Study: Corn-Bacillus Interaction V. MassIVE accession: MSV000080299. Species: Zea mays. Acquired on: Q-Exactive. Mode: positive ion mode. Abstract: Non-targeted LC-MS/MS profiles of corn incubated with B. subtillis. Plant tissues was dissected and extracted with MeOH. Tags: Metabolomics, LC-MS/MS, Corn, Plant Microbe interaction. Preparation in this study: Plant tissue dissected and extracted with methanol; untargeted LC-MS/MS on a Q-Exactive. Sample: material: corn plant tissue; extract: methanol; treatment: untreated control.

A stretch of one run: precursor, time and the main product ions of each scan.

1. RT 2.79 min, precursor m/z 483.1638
90.9771 (5), 101.0286 (6), 140.0691 (8), 202.1094 (7), 321.1715 (22), 323.1865 (14), 483.1616 (100)

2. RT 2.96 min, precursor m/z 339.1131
81.0345 (7), 86.0970 (5), 97.0293 (5), 99.0440 (12), 109.0295 (9), 127.0407 (18), 145.0303 (25), 149.0979 (5), 177.0546 (100), 178.0581 (15)

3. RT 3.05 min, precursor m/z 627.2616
103.0569 (4), 140.0695 (6), 245.2247 (5), 273.1714 (21), 345.1933 (10), 520.9039 (5), 627.2626 (100)

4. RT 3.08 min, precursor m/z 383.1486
123.9195 (5), 202.0628 (30), 221.1194 (7), 231.8740 (4), 383.1474 (100)

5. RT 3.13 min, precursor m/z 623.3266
389.2511 (67), 390.2535 (15), 461.2719 (100), 462.2764 (26), 463.2835 (3), 551.3046 (29), 552.3082 (12), 623.3254 (86)

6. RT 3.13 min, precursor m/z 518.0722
87.0452 (3), 89.0602 (4), 185.0024 (10), 198.9804 (3), 295.0406 (4), 304.0385 (2), 304.7150 (3), 357.2094 (4), 366.0369 (100), 367.0415 (18)

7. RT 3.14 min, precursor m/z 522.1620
85.0293 (7), 89.0604 (7), 97.0294 (7), 123.0453 (7), 127.0400 (7), 135.0442 (100), 136.0491 (13), 153.0547 (22), 166.0501 (54), 279.0905 (15)

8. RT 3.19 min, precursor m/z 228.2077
81.0709 (21), 84.9604 (24), 128.9518 (30), 135.0823 (53), 163.9428 (100), 163.9664 (22), 170.0837 (85), 181.9535 (67), 193.1251 (50), 228.2115 (42)

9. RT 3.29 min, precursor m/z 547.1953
89.0604 (4), 90.9776 (5), 127.0399 (5), 140.0694 (4), 184.0054 (4), 321.0418 (4), 380.1227 (39), 381.1316 (8), 384.0288 (5), 547.1947 (100)

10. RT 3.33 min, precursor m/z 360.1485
151.1127 (9), 155.0722 (9), 183.0651 (100), 184.0712 (9), 224.9433 (20), 239.1061 (10), 239.1278 (92), 240.1342 (10), 336.8902 (9), 360.1535 (22)

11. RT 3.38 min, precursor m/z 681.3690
297.1725 (3), 447.2924 (49), 448.2953 (18), 519.3136 (79), 519.7622 (3), 520.3183 (23), 603.6212 (3), 609.3441 (29), 610.3608 (16), 681.3668 (100)

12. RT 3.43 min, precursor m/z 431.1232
98.9756 (43), 116.9872 (34), 134.9981 (30), 170.9988 (31), 177.0078 (32), 201.0070 (40), 219.0179 (100), 237.0282 (68), 345.1288 (45), 363.1328 (60)

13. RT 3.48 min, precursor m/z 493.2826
90.9775 (10), 112.1130 (8), 119.0500 (6), 155.1197 (21), 251.0738 (6), 256.2923 (6), 265.0855 (42), 288.9240 (9), 418.0682 (5), 493.2809 (100)

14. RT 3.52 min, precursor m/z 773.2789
110.0981 (7), 184.0762 (29), 311.2403 (8), 453.1573 (26), 454.1617 (8), 767.4799 (8), 773.2753 (100)

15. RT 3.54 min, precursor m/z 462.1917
107.0504 (21), 121.0648 (42), 267.1063 (18), 277.0894 (15), 289.0903 (21), 295.0958 (100), 296.1045 (19), 307.0961 (56), 432.1833 (28), 462.1965 (20)

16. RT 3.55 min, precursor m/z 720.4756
101.0970 (6), 115.0768 (8), 117.0911 (100), 118.0958 (7), 140.0699 (5), 175.1329 (47), 233.1745 (14), 291.2189 (3), 447.3565 (8), 541.4025 (5)

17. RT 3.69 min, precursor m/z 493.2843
83.0499 (5), 84.0815 (9), 155.1201 (18), 184.1697 (100), 185.1745 (7), 251.0742 (7), 265.0647 (4), 265.0894 (23), 288.9232 (6), 493.2825 (74)

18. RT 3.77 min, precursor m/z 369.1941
124.0869 (100), 127.0417 (5), 147.0454 (16), 163.2054 (5), 181.0865 (6), 202.1097 (5), 221.9754 (4), 269.1070 (9), 351.1873 (5), 357.7523 (4)

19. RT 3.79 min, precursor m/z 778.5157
85.9707 (4), 115.0763 (7), 117.0911 (100), 118.0957 (5), 146.9826 (6), 175.1333 (36), 184.0757 (25), 233.1780 (18), 376.4562 (4), 447.3547 (6)

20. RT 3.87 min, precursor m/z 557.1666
99.0448 (2), 109.0293 (2), 117.0343 (2), 145.0302 (19), 169.0519 (15), 177.0548 (100), 178.0583 (14), 293.1785 (2)

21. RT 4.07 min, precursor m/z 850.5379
81.0706 (8), 83.0865 (5), 95.0862 (4), 103.0766 (14), 117.0918 (7), 131.0704 (100), 189.1130 (4), 307.0524 (4), 447.3526 (4), 575.5027 (39)

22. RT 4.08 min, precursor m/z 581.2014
106.0425 (14), 121.0656 (10), 147.0465 (100), 148.0489 (11), 149.0623 (41), 153.0926 (9), 177.0576 (30), 181.0892 (24), 209.0848 (51), 417.1609 (15)

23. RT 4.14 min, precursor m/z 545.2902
81.0707 (19), 137.0980 (28), 147.0442 (48), 277.2160 (100), 278.2230 (20), 295.2261 (62), 383.1563 (23), 398.2396 (30), 416.2562 (21), 545.2906 (30)

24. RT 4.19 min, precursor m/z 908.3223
81.0344 (7), 109.0295 (30), 127.0407 (24), 131.0719 (28), 145.0299 (8), 169.0521 (10), 177.0547 (100), 178.0605 (6), 345.1017 (9), 734.7832 (6)

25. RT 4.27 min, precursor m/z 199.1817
88.9684 (25), 100.0759 (55), 128.9507 (100), 131.9742 (33), 135.9455 (38), 146.9614 (78), 149.9848 (20), 153.9559 (28), 158.9615 (40), 199.1806 (61)

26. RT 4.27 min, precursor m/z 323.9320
96.0461 (7), 181.1358 (23), 202.1088 (9), 232.9316 (23), 239.0229 (100), 250.9406 (16), 257.0329 (68), 262.0418 (20), 265.0905 (7), 282.9084 (10)

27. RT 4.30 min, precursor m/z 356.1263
90.9767 (34), 119.0491 (12), 123.1178 (2), 147.0441 (100), 148.0494 (13), 220.9350 (31), 262.0865 (3), 279.1038 (2), 288.9262 (8)

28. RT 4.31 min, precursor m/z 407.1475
80.9481 (25), 90.9776 (18), 123.1179 (3), 184.0495 (54), 185.0597 (24), 194.1547 (3), 215.0677 (100), 216.0753 (14), 220.9375 (6), 398.4463 (4)

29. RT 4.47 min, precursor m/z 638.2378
137.0607 (10), 147.0442 (100), 161.0607 (9), 201.0579 (19), 277.0882 (9), 305.0807 (38), 307.1014 (29), 337.1056 (65), 338.1145 (10), 474.1972 (8)

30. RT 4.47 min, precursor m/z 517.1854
119.0505 (14), 137.0612 (10), 147.0441 (100), 148.0492 (9), 261.0935 (4), 289.0890 (2), 321.1185 (9), 353.1388 (29), 354.1448 (4), 379.8429 (3)

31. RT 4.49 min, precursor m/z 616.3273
81.0708 (7), 95.0857 (9), 256.1364 (37), 277.2151 (8), 358.1554 (21), 366.2533 (7), 469.2735 (100), 470.2758 (33), 471.2832 (7), 541.2924 (9)

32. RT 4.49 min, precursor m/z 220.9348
90.9767 (100), 91.0548 (8), 111.9694 (5), 119.0493 (43), 135.0456 (10), 157.9764 (4), 163.0391 (29), 163.0772 (12), 176.1435 (32), 178.1228 (40)

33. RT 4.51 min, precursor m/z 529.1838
107.0504 (14), 131.0492 (100), 132.0536 (8), 133.0663 (11), 149.0615 (10), 161.0620 (43), 163.0756 (72), 164.0810 (10), 185.0594 (5), 365.1399 (5)

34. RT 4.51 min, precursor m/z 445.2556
105.0700 (26), 113.0008 (4), 119.0867 (2), 133.0649 (100), 161.1345 (2), 188.1434 (57), 189.1470 (10), 335.2638 (7), 368.2134 (5)

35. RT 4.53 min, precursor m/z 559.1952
90.9772 (13), 131.0492 (100), 132.0537 (5), 133.0657 (6), 137.0614 (18), 161.0598 (35), 163.0753 (61), 185.0581 (5), 233.0810 (7), 288.9248 (7)

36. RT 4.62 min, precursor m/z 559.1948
105.0706 (12), 107.0501 (13), 133.0652 (21), 161.0599 (100), 162.0654 (14), 191.0730 (17), 193.0859 (59), 194.0917 (6), 215.0708 (12), 395.1526 (14)

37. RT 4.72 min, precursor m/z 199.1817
88.9693 (19), 100.0758 (60), 125.0042 (19), 128.9508 (100), 131.9746 (37), 135.9454 (37), 146.9614 (81), 153.9561 (26), 158.9613 (32), 199.1809 (76)

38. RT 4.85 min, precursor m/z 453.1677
413.2744 (2), 453.1674 (100)

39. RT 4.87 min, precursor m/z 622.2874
131.0718 (20), 147.0454 (15), 157.1034 (17), 240.1757 (28), 382.2057 (7), 442.2271 (14), 502.2521 (18), 562.2637 (37), 563.2772 (17), 622.2832 (100)

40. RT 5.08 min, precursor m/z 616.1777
83.0867 (1), 261.2245 (1), 498.1493 (9), 499.1637 (5), 557.1638 (50), 558.1667 (23), 559.1796 (4), 616.1770 (100)

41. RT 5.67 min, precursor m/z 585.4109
189.1278 (10), 216.1386 (24), 234.1491 (34), 235.1359 (10), 244.1331 (12), 262.1436 (22), 280.1541 (100), 281.1619 (16), 336.2168 (10), 354.2278 (24)

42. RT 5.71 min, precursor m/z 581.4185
223.1443 (51), 282.2835 (44), 307.2011 (49), 317.1860 (53), 325.2124 (54), 335.1965 (100), 336.2003 (36), 367.2233 (43), 521.3949 (86), 522.3984 (42)

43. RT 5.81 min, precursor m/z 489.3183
109.1022 (10), 145.0284 (31), 177.0548 (100), 265.0671 (14), 305.0976 (12), 321.1301 (17), 361.1628 (17), 377.1878 (28), 417.2207 (32), 473.2823 (21)

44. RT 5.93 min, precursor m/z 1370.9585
383.1409 (22), 439.2032 (53), 495.2658 (100), 496.2690 (37), 551.3284 (43), 552.3315 (17), 607.3912 (41), 608.3943 (19), 663.4538 (58), 664.4573 (31)

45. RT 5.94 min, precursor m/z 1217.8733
163.1139 (6), 190.1226 (13), 208.1334 (12), 236.1281 (84), 237.1312 (11), 254.1388 (100), 255.1417 (13), 366.2646 (22), 367.2732 (6), 495.2739 (9)

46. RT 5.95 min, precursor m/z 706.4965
383.1407 (29), 439.2031 (57), 495.2658 (100), 496.2689 (27), 551.3282 (56), 552.3314 (17), 607.3910 (60), 608.3946 (20), 663.4537 (39), 664.4569 (14)

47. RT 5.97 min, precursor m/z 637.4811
177.0547 (84), 223.1443 (75), 269.1492 (100), 311.1597 (34), 335.1971 (42), 353.2073 (52), 363.2648 (29), 381.2751 (54), 465.3326 (54), 577.4578 (44)

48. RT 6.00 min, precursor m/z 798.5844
87.0449 (13), 102.0686 (16), 117.0910 (22), 124.0820 (15), 149.0235 (59), 167.0363 (18), 168.1091 (11), 177.0574 (13), 184.0734 (100), 339.2951 (17)

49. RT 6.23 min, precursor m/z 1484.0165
81.0707 (8), 95.0866 (8), 97.0293 (4), 134.9836 (9), 184.0732 (29), 519.2927 (38), 520.3041 (8), 797.5182 (100), 798.5195 (47), 799.5326 (5)

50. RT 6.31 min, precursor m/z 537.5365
281.2664 (3), 281.2946 (31), 282.2490 (5), 282.2834 (100), 283.2819 (23), 299.3053 (22), 300.3136 (6), 537.5372 (7)

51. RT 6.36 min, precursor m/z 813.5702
101.0721 (11), 117.0924 (9), 184.0737 (19), 447.2260 (11), 461.2336 (11), 507.2844 (8), 534.2629 (25), 535.2701 (100), 536.2747 (39), 813.5663 (40)

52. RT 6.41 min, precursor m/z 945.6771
81.0708 (21), 89.0604 (16), 95.0861 (8), 121.1024 (15), 317.2144 (18), 333.2086 (17), 635.4780 (22), 651.4751 (20), 665.4462 (7), 945.6744 (100)

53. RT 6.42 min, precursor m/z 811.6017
101.0710 (43), 184.0734 (28), 288.1594 (32), 290.1748 (22), 316.1541 (43), 362.1598 (76), 380.1707 (72), 436.2339 (27), 534.2615 (30), 535.2715 (100)

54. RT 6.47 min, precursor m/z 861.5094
102.0686 (7), 117.0923 (6), 145.0303 (18), 177.0546 (56), 251.0912 (56), 252.0986 (8), 273.0731 (47), 667.4560 (18), 668.4705 (7), 861.5108 (100)

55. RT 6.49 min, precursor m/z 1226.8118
163.0406 (2), 163.1136 (2), 203.1065 (16), 217.1617 (3), 219.1048 (10), 219.1748 (15), 259.1446 (4), 259.1692 (100), 260.1726 (21), 1014.2315 (2)

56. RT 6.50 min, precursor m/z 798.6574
95.0856 (5), 250.2527 (7), 262.2527 (100), 263.2563 (24), 280.2628 (7), 600.5718 (21), 601.5761 (10), 602.5849 (5), 618.5812 (9), 731.4592 (5)

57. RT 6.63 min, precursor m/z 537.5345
281.2947 (32), 282.2497 (5), 282.2837 (100), 283.2816 (20), 299.3053 (24), 300.3132 (5)

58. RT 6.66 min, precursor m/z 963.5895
81.0707 (21), 85.0293 (23), 91.0398 (24), 95.0865 (29), 97.0294 (24), 333.2079 (19), 405.1431 (19), 521.3071 (42), 683.3621 (100), 684.3662 (48)

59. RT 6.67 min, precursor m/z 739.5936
216.1384 (15), 234.1489 (11), 244.1332 (22), 262.1435 (16), 280.1546 (9), 290.1386 (16), 306.2786 (8), 308.1487 (100), 309.1520 (19), 326.1596 (12)

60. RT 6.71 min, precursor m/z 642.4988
121.0663 (8), 137.0601 (7), 147.0444 (10), 165.0571 (16), 183.0658 (6), 193.0499 (24), 211.0602 (100), 212.0637 (10), 213.0763 (15), 229.0711 (11)

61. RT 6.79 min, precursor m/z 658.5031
102.0686 (3), 124.0823 (3), 146.0958 (3), 227.0918 (9), 322.1311 (3), 416.2485 (3), 434.2520 (10), 546.3770 (21), 547.3807 (9), 658.5023 (100)

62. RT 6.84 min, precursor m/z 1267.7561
219.1745 (100), 220.1795 (18), 251.1178 (5), 531.5635 (6), 796.3044 (7), 949.6586 (7), 1114.2124 (6), 1199.7797 (52), 1200.7683 (43), 1201.7970 (8)

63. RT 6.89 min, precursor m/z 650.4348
102.0688 (16), 262.1068 (26), 327.0788 (20), 383.1413 (36), 439.2036 (62), 440.2153 (11), 495.2658 (100), 496.2687 (21), 551.3286 (66), 607.3912 (40)
